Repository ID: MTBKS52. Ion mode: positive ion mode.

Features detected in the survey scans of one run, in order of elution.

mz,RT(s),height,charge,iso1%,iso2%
634.630,969,3.7e1,-,-,-
513.543,969,1.0e1,-,-,-
716.194,969,8.1e0,-,-,-
576.550,969,3.9e1,-,-,-
521.481,969,1.0e1,-,-,-
254.247,970,3.2e1,-,-,-
624.641,970,2.4e1,-,-,-
273.165,970,2.3e1,-,-,-
506.478,970,1.0e1,-,-,-
311.320,970,4.1e1,-,-,-
301.290,970,3.8e1,-,-,-
632.612,970,3.1e1,-,-,-
182.193,970,2.1e1,-,-,-
542.555,970,1.6e1,-,-,-
284.193,970,1.3e1,-,-,-
215.129,970,1.2e1,-,-,-
928.285,970,1.0e1,-,-,-
210.181,970,1.0e1,-,-,-
140.959,970,9.3e0,-,-,-
520.490,971,2.2e1,-,-,-
551.538,971,1.8e1,-,-,-
523.517,971,1.7e1,-,-,-
147.947,971,1.2e1,-,-,-
109.104,971,8.1e0,-,-,-
114.011,971,7.1e0,-,-,-
552.558,971,4.1e1,-,-,-
562.532,971,3.0e1,-,-,-
588.554,971,2.2e1,-,-,-
537.533,971,2.0e1,-,-,-
510.510,971,1.8e1,-,-,-
576.557,972,3.4e1,-,-,-
546.517,972,1.5e1,-,-,-
193.162,972,1.1e1,-,-,-
524.514,973,3.0e1,-,-,-
560.528,973,2.0e1,-,-,-
616.576,973,1.7e1,-,-,-
567.573,973,1.5e1,-,-,-
142.097,973,7.1e0,-,-,-
630.601,973,2.5e1,-,-,-
658.634,973,1.9e1,-,-,-
